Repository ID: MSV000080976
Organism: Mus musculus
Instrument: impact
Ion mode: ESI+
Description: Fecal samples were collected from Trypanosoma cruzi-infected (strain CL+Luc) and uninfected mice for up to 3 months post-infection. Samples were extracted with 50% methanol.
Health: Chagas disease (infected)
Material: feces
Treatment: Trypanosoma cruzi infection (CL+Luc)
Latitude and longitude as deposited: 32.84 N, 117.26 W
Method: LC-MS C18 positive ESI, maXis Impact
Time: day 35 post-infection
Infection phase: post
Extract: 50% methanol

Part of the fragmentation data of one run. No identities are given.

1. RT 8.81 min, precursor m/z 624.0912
622.030/938 | 621.414/509 | 611.365/363 | 563.377/517 | 553.318/227 | 549.849/197 | 549.348/183 | 520.319/267 |
505.335/472 | 495.282/264 | 491.311/265 | 448.299/249 | 447.296/607 | 437.239/335 | 393.213/221 | 390.257/227 |
389.254/900 | 371.245/192 | 331.212/344 | 313.202/356 | 233.181/194 | 188.108/183 | 186.129/246 | 177.121/202 |
175.138/742 | 157.127/196 | 133.092/385 | 117.098/999 | 115.082/273 | 99.087/286 | 89.067/331 | 87.051/213

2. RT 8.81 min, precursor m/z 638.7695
636.406/197 | 635.740/370 | 635.412/461 | 635.070/220 | 621.421/241 | 600.379/208 | 597.350/337 | 564.375/189 |
563.376/460 | 539.304/299 | 513.320/189 | 505.337/659 | 481.256/240 | 447.290/732 | 409.272/208 | 389.254/486 |
368.202/195 | 331.211/292 | 313.200/332 | 233.179/241 | 177.116/419 | 175.137/486 | 157.126/247 | 144.084/256 |
133.091/318 | 117.097/999 | 115.082/202 | 99.086/262 | 89.067/243

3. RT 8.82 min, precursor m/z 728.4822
728.481/999 | 704.121/12 | 703.801/12 | 703.465/25 | 699.984/13 | 699.477/23 | 679.427/22 | 668.768/11 |
622.383/14 | 621.386/22 | 564.343/14 | 563.344/25 | 506.304/13 | 505.333/36 | 505.300/28 | 487.325/15 |
447.296/36 | 447.260/33 | 389.255/31 | 389.216/27 | 331.211/20 | 331.175/14 | 313.201/21 | 233.180/13 |
215.149/19 | 186.128/29 | 177.118/16 | 175.140/33 | 166.095/11 | 157.127/40 | 133.093/12 | 117.097/82 |
117.061/30 | 115.083/15 | 99.087/24 | 87.051/17

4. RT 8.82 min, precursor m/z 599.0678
597.399/78 | 597.062/255 | 596.727/453 | 596.474/34 | 596.393/999 | 596.166/38 | 596.061/975 | 595.713/68 |
563.378/44 | 512.811/36 | 512.312/42 | 505.339/75 | 483.286/42 | 479.249/39 | 447.300/207 | 424.164/38 |
393.212/37 | 389.254/115 | 371.242/44 | 363.165/73 | 331.209/118 | 313.204/50 | 186.131/42 | 175.138/138 |
133.093/51 | 117.097/228 | 115.080/51 | 103.046/84 | 99.089/54 | 87.052/39

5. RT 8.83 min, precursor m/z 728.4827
728.482/999 | 704.134/20 | 703.793/18 | 703.460/22 | 700.484/13 | 699.983/16 | 699.477/22 | 679.438/28 |
621.390/32 | 563.371/22 | 563.347/21 | 505.333/30 | 505.296/36 | 447.293/35 | 447.255/29 | 390.260/12 |
389.254/34 | 389.219/38 | 371.243/15 | 331.210/21 | 331.180/14 | 313.201/29 | 255.161/15 | 233.180/29 |
215.151/20 | 186.125/25 | 175.139/46 | 157.132/25 | 157.110/28 | 117.097/76 | 117.060/19 | 115.081/14 |
99.087/16 | 89.067/11 | 87.051/14 | 81.039/13

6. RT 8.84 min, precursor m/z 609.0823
606.726/312 | 606.395/345 | 605.726/252 | 567.336/487 | 563.378/584 | 527.334/328 | 509.297/310 | 505.337/767 |
503.323/261 | 498.314/345 | 469.290/504 | 451.256/270 | 448.298/319 | 447.295/822 | 411.246/361 | 393.215/432 |
390.256/268 | 389.254/873 | 382.229/367 | 371.242/335 | 331.213/320 | 313.201/687 | 233.177/313 | 177.121/529 |
175.138/716 | 133.093/773 | 117.098/999 | 115.083/276 | 99.087/595

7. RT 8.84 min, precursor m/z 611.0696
611.068/999 | 609.369/43 | 609.037/76 | 608.720/33 | 608.391/32 | 608.043/37 | 585.369/35 | 567.339/44 |
563.379/73 | 556.355/36 | 505.336/101 | 498.307/32 | 447.295/127 | 440.273/58 | 393.210/55 | 389.255/120 |
371.238/38 | 331.212/42 | 313.205/50 | 255.161/40 | 233.179/52 | 177.120/37 | 175.138/82 | 157.109/47 |
133.093/47 | 117.098/131 | 89.068/35 | 87.051/62

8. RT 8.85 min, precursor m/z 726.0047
724.122/203 | 723.481/227 | 723.447/226 | 723.130/210 | 722.995/206 | 722.488/373 | 703.786/255 | 703.466/228 |
699.984/311 | 699.478/414 | 679.423/272 | 663.783/231 | 621.380/593 | 564.373/194 | 564.342/220 | 563.373/446 |
563.349/304 | 505.301/710 | 447.288/390 | 447.262/464 | 390.255/182 | 389.220/461 | 331.209/287 | 331.177/311 |
313.204/468 | 233.179/537 | 215.149/255 | 186.126/268 | 177.118/224 | 175.136/959 | 157.127/478 | 157.110/321 |
117.097/999 | 117.061/633 | 115.081/328 | 99.087/301

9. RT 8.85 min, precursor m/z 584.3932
582.873/424 | 582.724/82 | 582.374/957 | 582.048/580 | 581.716/976 | 581.382/999 | 563.380/163 | 559.358/113 |
505.335/172 | 447.295/156 | 445.283/83 | 418.262/80 | 407.230/63 | 390.259/67 | 389.254/151 | 387.240/59 |
377.185/64 | 371.235/75 | 349.180/60 | 331.213/107 | 313.203/135 | 301.154/63 | 300.151/81 | 299.143/883 |
177.116/94 | 175.136/139 | 133.092/85 | 117.097/240 | 115.082/63 | 89.066/71 | 87.051/66

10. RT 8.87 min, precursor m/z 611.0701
611.070/999 | 609.372/40 | 609.038/55 | 608.371/35 | 567.334/52 | 563.372/71 | 556.353/44 | 527.832/43 |
509.292/57 | 505.335/111 | 498.314/41 | 487.332/29 | 448.299/33 | 447.294/149 | 440.269/34 | 411.250/56 |
393.210/55 | 390.256/34 | 389.257/140 | 382.226/29 | 371.244/72 | 331.209/63 | 313.202/46 | 175.138/75 |
157.107/37 | 133.090/51 | 117.097/96 | 99.087/34 | 89.067/31 | 87.052/31

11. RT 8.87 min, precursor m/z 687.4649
685.769/252 | 685.724/416 | 685.470/381 | 685.210/227 | 684.961/286 | 684.441/713 | 651.432/267 | 630.089/285 |
629.760/439 | 629.426/711 | 621.420/225 | 611.366/344 | 563.332/245 | 505.332/292 | 491.317/256 | 447.291/405 |
393.211/231 | 391.231/306 | 389.251/300 | 380.242/238 | 313.201/256 | 233.179/369 | 221.145/260 | 177.115/499 |
175.139/499 | 173.105/236 | 166.096/245 | 157.129/328 | 133.091/458 | 117.097/999 | 99.087/552 | 89.067/228 |
87.051/341

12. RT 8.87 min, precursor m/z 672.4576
670.457/999 | 670.112/59 | 669.951/184 | 669.773/79 | 669.446/294 | 667.424/47 | 653.411/42 | 651.417/30 |
639.391/48 | 637.421/41 | 623.398/50 | 615.084/50 | 614.746/55 | 551.342/33 | 535.348/31 | 505.336/36 |
477.300/31 | 463.289/33 | 449.269/31 | 447.289/46 | 407.229/34 | 391.231/40 | 389.250/40 | 331.212/42 |
233.178/48 | 177.117/74 | 175.139/55 | 157.128/41 | 144.084/48 | 133.092/127 | 117.097/120 | 99.087/38 |
89.067/52 | 87.051/33

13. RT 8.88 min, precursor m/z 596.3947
596.394/999 | 594.048/39 | 593.371/50 | 581.354/60 | 563.370/93 | 534.341/35 | 523.314/36 | 506.330/30 |
505.330/93 | 448.296/41 | 447.297/155 | 418.259/31 | 407.227/56 | 390.258/34 | 389.254/164 | 371.240/42 |
349.186/45 | 331.210/103 | 313.204/74 | 233.177/47 | 175.138/61 | 157.127/38 | 157.109/46 | 133.094/78 |
117.097/120 | 87.052/41

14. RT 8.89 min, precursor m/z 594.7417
592.382/466 | 592.122/264 | 591.722/313 | 591.377/394 | 581.360/290 | 563.384/292 | 545.365/198 | 534.341/265 |
523.304/232 | 506.333/276 | 505.335/500 | 476.791/201 | 476.302/336 | 465.275/350 | 448.286/236 | 447.294/999 |
418.254/191 | 407.223/344 | 389.253/718 | 349.187/333 | 331.203/359 | 313.204/482 | 233.179/265 | 177.118/209 |
175.137/783 | 157.110/218 | 133.095/299 | 117.097/700 | 99.087/240 | 89.067/202

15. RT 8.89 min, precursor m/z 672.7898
670.959/677 | 670.457/999 | 670.103/64 | 669.949/150 | 669.762/74 | 669.444/201 | 667.432/33 | 651.426/38 |
615.081/50 | 614.746/50 | 611.364/40 | 565.364/39 | 563.375/59 | 535.343/57 | 521.330/39 | 505.332/44 |
463.290/38 | 447.293/55 | 393.211/47 | 391.233/43 | 389.250/88 | 331.210/40 | 233.179/58 | 177.116/82 |
175.137/99 | 166.097/37 | 157.128/31 | 133.091/47 | 117.098/128 | 99.088/46 | 89.068/48 | 87.052/78

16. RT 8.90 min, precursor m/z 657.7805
655.770/317 | 655.432/506 | 655.094/999 | 654.761/871 | 654.412/281 | 651.426/296 | 637.424/305 | 621.413/230 |
609.383/257 | 600.407/241 | 600.071/305 | 579.360/248 | 563.373/247 | 537.318/245 | 535.348/241 | 507.316/231 |
505.335/264 | 476.295/252 | 447.290/342 | 418.259/310 | 409.265/231 | 405.252/236 | 389.252/417 | 360.212/272 |
313.203/224 | 233.180/276 | 177.118/295 | 175.138/671 | 157.128/300 | 144.083/341 | 133.090/581 | 117.097/923 |
115.080/340 | 99.088/427 | 89.067/456

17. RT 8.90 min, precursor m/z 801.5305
801.528/999 | 767.473/34 | 710.435/12 | 709.435/35 | 679.470/16 | 651.395/31 | 621.428/21 | 593.352/29 |
564.384/14 | 563.374/22 | 535.313/27 | 506.342/13 | 505.338/35 | 477.266/27 | 448.299/12 | 447.298/36 |
419.230/24 | 390.256/17 | 389.254/38 | 361.187/19 | 313.201/14 | 244.170/12 | 233.180/28 | 215.151/18 |
205.113/17 | 186.129/32 | 175.138/40 | 157.128/31 | 157.110/30 | 147.068/13 | 117.097/71 | 115.082/19 |
103.045/16 | 101.104/16 | 99.088/33 | 87.052/29

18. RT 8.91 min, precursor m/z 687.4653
685.451/377 | 685.208/316 | 684.963/207 | 684.435/288 | 684.118/199 | 679.753/226 | 679.459/248 | 630.085/168 |
629.756/367 | 629.421/237 | 621.422/287 | 564.380/160 | 563.376/466 | 528.320/159 | 505.333/432 | 470.281/166 |
447.294/486 | 433.274/203 | 390.256/160 | 389.253/679 | 371.239/178 | 313.203/189 | 233.179/166 | 177.117/246 |
175.138/565 | 166.096/254 | 157.130/385 | 157.111/155 | 133.092/551 | 117.098/999 | 115.082/258 | 99.088/367 |
89.067/301 | 87.050/168

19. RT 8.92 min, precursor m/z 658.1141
656.405/254 | 655.432/274 | 655.396/285 | 655.092/819 | 654.766/394 | 651.426/314 | 621.417/312 | 600.406/354 |
563.383/459 | 506.341/308 | 505.337/527 | 491.324/288 | 491.287/303 | 447.294/700 | 433.262/269 | 405.252/305 |
393.211/376 | 391.234/241 | 389.255/523 | 349.184/360 | 331.212/317 | 233.180/332 | 177.116/416 | 175.137/642 |
157.129/288 | 157.107/257 | 133.093/936 | 117.097/999 | 115.083/616 | 99.088/398 | 89.067/458 | 87.051/462

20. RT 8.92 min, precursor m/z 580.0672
577.361/155 | 577.045/117 | 576.712/141 | 563.362/95 | 537.319/180 | 505.332/259 | 483.308/131 | 447.295/449 |
424.266/97 | 421.243/144 | 403.234/126 | 396.245/105 | 390.258/93 | 389.257/309 | 371.252/115 | 363.201/140 |
331.211/142 | 313.203/134 | 305.163/101 | 299.144/999 | 186.129/116 | 177.120/95 | 175.139/274 | 157.110/192 |
144.081/113 | 117.097/260 | 115.081/99 | 99.086/134 | 89.068/115 | 87.050/130 | 81.040/125

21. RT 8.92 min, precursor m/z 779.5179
779.516/999 | 777.543/14 | 737.493/18 | 723.453/32 | 722.147/14 | 679.466/17 | 666.417/18 | 665.412/25 |
621.425/25 | 607.364/27 | 605.907/16 | 563.377/30 | 549.334/22 | 505.339/46 | 496.335/15 | 491.326/16 |
491.286/23 | 460.302/16 | 447.296/47 | 433.247/28 | 390.259/15 | 389.255/31 | 375.205/27 | 331.213/24 |
317.161/13 | 313.204/18 | 291.220/13 | 233.179/35 | 215.152/22 | 186.128/27 | 175.138/59 | 157.127/44 |
117.097/80 | 115.082/24 | 103.047/20 | 99.087/20

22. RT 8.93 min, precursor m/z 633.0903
631.413/121 | 631.083/268 | 630.748/644 | 630.414/999 | 630.082/958 | 629.728/64 | 621.415/80 | 581.314/68 |
563.374/167 | 505.339/131 | 454.175/59 | 449.276/59 | 447.292/138 | 429.283/63 | 396.124/63 | 389.248/146 |
333.119/67 | 332.111/83 | 331.213/74 | 331.107/99 | 313.202/109 | 233.180/104 | 186.128/66 | 175.139/119 |
157.128/137 | 157.108/63 | 144.085/63 | 133.092/129 | 117.097/289 | 115.082/134 | 103.045/112 | 99.086/61 |
87.051/104

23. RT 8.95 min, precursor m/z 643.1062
641.423/360 | 640.752/413 | 640.419/596 | 640.086/574 | 639.744/357 | 621.423/364 | 611.389/295 | 607.389/334 |
563.381/440 | 521.334/270 | 505.326/494 | 463.294/308 | 447.295/742 | 437.237/236 | 435.256/286 | 433.278/248 |
429.284/234 | 407.226/268 | 391.241/283 | 389.253/496 | 375.239/249 | 371.246/254 | 331.210/307 | 313.201/278 |
233.177/542 | 177.118/346 | 175.139/999 | 157.130/441 | 133.092/798 | 117.097/902 | 115.081/674 | 99.087/438 |
89.068/316 | 87.050/336

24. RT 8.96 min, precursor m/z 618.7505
616.747/96 | 616.408/249 | 616.075/681 | 615.742/999 | 615.407/603 | 603.411/77 | 596.396/76 | 595.328/82 |
563.381/173 | 537.292/126 | 512.314/94 | 505.332/139 | 487.331/73 | 479.244/79 | 454.264/75 | 448.298/78 |
447.294/158 | 425.749/88 | 425.245/91 | 421.203/120 | 390.260/69 | 389.255/212 | 371.243/102 | 363.164/143 |
331.213/165 | 313.199/117 | 233.178/118 | 186.131/91 | 177.118/69 | 175.138/208 | 157.128/76 | 117.097/260 |
103.045/106 | 99.087/112 | 87.051/95

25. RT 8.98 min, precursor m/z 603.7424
602.064/156 | 601.737/223 | 601.399/514 | 601.060/570 | 600.731/999 | 600.377/153 | 563.375/346 | 548.334/215 |
521.334/142 | 506.338/199 | 505.339/294 | 461.275/153 | 448.296/144 | 447.294/554 | 403.239/172 | 390.260/185 |
389.254/411 | 377.178/253 | 331.218/270 | 313.200/282 | 233.179/186 | 186.127/206 | 177.119/222 | 175.140/376 |
133.092/200 | 117.097/590 | 115.082/237 | 103.046/328 | 99.088/191 | 87.051/151

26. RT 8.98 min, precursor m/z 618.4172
616.746/90 | 616.404/293 | 616.076/620 | 615.742/999 | 615.406/972 | 615.060/137 | 599.377/63 | 595.327/84 |
563.379/120 | 549.360/48 | 505.333/148 | 483.290/66 | 454.268/53 | 448.299/52 | 447.297/180 | 429.284/57 |
396.232/47 | 390.258/49 | 389.253/135 | 371.241/55 | 363.206/43 | 363.162/59 | 331.214/90 | 313.201/64 |
233.175/41 | 175.139/116 | 133.092/52 | 117.097/283 | 103.046/53 | 99.089/80 | 89.067/49

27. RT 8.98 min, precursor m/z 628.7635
626.676/314 | 626.416/393 | 626.076/576 | 625.745/583 | 625.391/640 | 621.422/377 | 563.379/489 | 509.292/255 |
505.331/658 | 448.299/286 | 447.295/767 | 433.276/248 | 405.251/297 | 393.212/357 | 389.254/748 | 331.214/440 |
331.106/484 | 313.200/335 | 233.179/376 | 177.117/488 | 175.138/619 | 157.129/277 | 133.091/391 | 117.096/999 |
115.080/363 | 99.087/408 | 89.067/483

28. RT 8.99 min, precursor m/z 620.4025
620.401/999 | 618.415/43 | 617.896/40 | 617.399/46 | 616.749/38 | 600.731/41 | 595.325/51 | 570.354/42 |
563.376/45 | 505.337/157 | 479.246/40 | 454.275/42 | 448.294/39 | 447.296/210 | 425.245/44 | 421.208/64 |
396.227/47 | 389.251/127 | 371.237/34 | 363.166/57 | 331.214/63 | 313.204/72 | 291.222/48 | 233.181/50 |
186.129/40 | 175.138/128 | 157.125/38 | 133.091/58 | 117.097/145 | 115.081/42 | 99.086/39 | 87.051/37

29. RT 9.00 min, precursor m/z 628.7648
626.669/288 | 626.383/275 | 626.077/247 | 625.743/312 | 625.386/390 | 621.421/411 | 567.338/374 | 563.377/615 |
527.338/261 | 509.293/289 | 505.335/682 | 498.311/247 | 451.254/336 | 448.298/361 | 447.297/954 | 429.288/238 |
393.211/297 | 389.256/750 | 371.241/475 | 331.106/321 | 313.205/378 | 177.116/238 | 175.139/602 | 157.127/279 |
144.083/242 | 133.092/663 | 117.098/999 | 115.081/320 | 99.087/311 | 89.067/434 | 87.051/527

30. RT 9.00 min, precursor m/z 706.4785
706.470/999 | 704.123/204 | 703.793/179 | 703.455/135 | 695.459/120 | 681.435/84 | 679.459/88 | 670.959/180 |
670.459/204 | 667.424/84 | 648.771/84 | 637.412/99 | 563.379/88 | 505.336/88 | 461.284/90 | 437.238/101 |
435.261/87 | 405.249/107 | 305.157/84 | 233.180/151 | 221.144/121 | 184.077/88 | 177.117/201 | 175.138/283 |
166.096/91 | 157.127/139 | 144.083/170 | 133.092/324 | 117.097/458 | 115.082/149 | 99.087/113 | 89.066/91 |
87.051/122

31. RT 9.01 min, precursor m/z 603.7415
601.736/261 | 601.397/484 | 601.066/999 | 600.731/848 | 581.371/63 | 563.372/112 | 551.305/66 | 506.341/80 |
505.338/200 | 490.305/71 | 461.276/62 | 447.293/229 | 435.221/77 | 389.255/293 | 377.181/116 | 371.246/82 |
349.189/73 | 331.212/94 | 319.142/101 | 313.201/99 | 175.137/140 | 157.130/77 | 157.109/70 | 133.092/77 |
117.097/176 | 115.082/66 | 99.089/88 | 89.068/71 | 87.052/109

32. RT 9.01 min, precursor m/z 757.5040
757.504/999 | 738.482/29 | 737.483/42 | 729.008/16 | 728.501/22 | 679.425/57 | 622.385/19 | 621.417/42 |
564.382/16 | 563.376/43 | 554.373/16 | 506.346/17 | 505.328/56 | 496.328/16 | 448.298/17 | 447.294/68 |
447.258/42 | 438.291/21 | 389.254/63 | 389.221/31 | 380.250/16 | 371.247/22 | 331.215/32 | 313.201/24 |
255.161/19 | 233.178/44 | 215.150/22 | 186.126/27 | 175.138/87 | 157.128/32 | 157.110/50 | 117.098/104 |
117.062/27 | 115.082/35 | 99.086/31 | 87.052/17

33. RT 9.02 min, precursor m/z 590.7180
590.716/999 | 571.376/27 | 565.324/31 | 563.378/71 | 545.378/26 | 526.327/57 | 507.277/29 | 505.334/64 |
497.304/34 | 488.298/28 | 468.282/39 | 449.233/28 | 448.293/41 | 447.293/117 | 429.277/33 | 410.242/45 |
409.260/29 | 391.194/47 | 389.253/131 | 381.220/61 | 371.244/50 | 343.168/27 | 333.157/26 | 331.213/76 |
313.207/34 | 302.160/42 | 301.158/180 | 300.144/49 | 299.143/91 | 175.138/72 | 117.097/122 | 115.082/38 |
99.087/37

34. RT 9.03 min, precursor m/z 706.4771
706.470/999 | 704.125/208 | 703.794/208 | 703.449/221 | 695.448/151 | 681.439/152 | 670.956/221 | 670.459/205 |
651.432/134 | 649.108/156 | 648.775/197 | 579.371/156 | 551.337/136 | 521.328/163 | 505.327/161 | 447.288/220 |
437.240/136 | 435.257/161 | 389.249/222 | 233.178/259 | 177.117/287 | 175.138/539 | 166.094/161 | 157.129/194 |
144.084/249 | 133.092/400 | 117.097/550 | 115.081/333 | 99.087/323 | 89.067/240 | 87.051/352

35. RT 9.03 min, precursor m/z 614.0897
612.390/288 | 611.890/779 | 611.392/999 | 611.063/263 | 610.738/312 | 581.353/331 | 563.377/339 | 534.845/185 |
523.308/205 | 506.331/180 | 505.331/588 | 465.268/240 | 448.292/182 | 447.295/636 | 407.224/170 | 389.253/600 |
355.073/410 | 349.187/222 | 331.216/264 | 313.200/208 | 255.160/202 | 233.183/248 | 177.117/276 | 175.139/372 |
157.128/171 | 133.092/310 | 117.097/662 | 115.082/205 | 99.088/355 | 87.052/171

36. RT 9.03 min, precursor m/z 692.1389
689.450/273 | 689.118/485 | 688.785/245 | 684.424/223 | 681.443/163 | 679.459/159 | 667.428/318 | 653.404/234 |
639.392/220 | 634.430/265 | 634.100/191 | 623.406/168 | 621.420/291 | 579.370/224 | 563.376/238 | 521.331/170 |
507.315/190 | 505.335/327 | 447.295/346 | 437.239/178 | 425.261/171 | 419.259/215 | 389.254/256 | 377.216/156 |
371.244/169 | 233.179/420 | 177.117/479 | 175.138/690 | 157.128/269 | 144.084/189 | 133.092/495 | 117.097/999 |
115.082/367 | 99.087/367 | 89.067/205 | 87.051/295

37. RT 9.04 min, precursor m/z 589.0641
587.394/33 | 587.064/90 | 586.720/180 | 586.390/238 | 586.054/266 | 505.337/35 | 447.296/68 | 391.198/42 |
389.255/98 | 371.247/33 | 331.214/42 | 313.201/32 | 302.163/232 | 301.158/999 | 300.147/216 | 299.142/478 |
175.139/55 | 133.092/50 | 117.098/98 | 115.082/46 | 87.051/40

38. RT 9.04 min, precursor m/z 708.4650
708.466/999 | 706.765/69 | 706.462/319 | 705.440/57 | 695.458/36 | 681.450/39 | 670.957/54 | 670.457/51 |
653.418/43 | 649.102/71 | 648.771/78 | 637.414/45 | 625.386/37 | 579.371/46 | 535.344/45 | 505.336/51 |
491.313/44 | 447.291/77 | 433.268/46 | 389.253/39 | 305.158/37 | 291.219/35 | 188.111/35 | 177.117/87 |
175.139/56 | 157.128/69 | 144.081/37 | 133.091/122 | 117.097/129 | 115.079/43 | 99.087/78 | 89.067/47 |
87.051/56

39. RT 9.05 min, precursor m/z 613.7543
611.890/488 | 611.393/999 | 611.068/197 | 610.730/335 | 610.393/281 | 592.883/162 | 581.354/275 | 563.378/507 |
534.339/164 | 523.306/161 | 505.335/542 | 465.262/214 | 447.294/755 | 418.258/225 | 407.228/286 | 389.254/685 |
371.243/233 | 349.187/379 | 331.211/248 | 313.201/246 | 233.178/176 | 175.139/402 | 157.128/203 | 157.109/167 |
133.092/402 | 117.098/645 | 115.081/250 | 99.087/318 | 89.067/189 | 87.052/174

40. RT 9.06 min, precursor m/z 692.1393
689.451/272 | 689.116/358 | 688.781/239 | 681.449/200 | 679.464/227 | 637.413/189 | 634.761/210 | 634.430/210 |
634.097/266 | 621.411/203 | 593.384/172 | 567.339/196 | 565.362/172 | 563.375/260 | 521.330/189 | 505.337/255 |
449.276/210 | 447.294/473 | 419.263/233 | 389.250/290 | 349.186/176 | 233.179/281 | 221.142/200 | 177.117/388 |
175.139/631 | 166.094/186 | 157.129/315 | 144.083/315 | 133.092/695 | 117.097/999 | 115.082/350 | 99.087/315 |
89.068/232 | 87.050/200
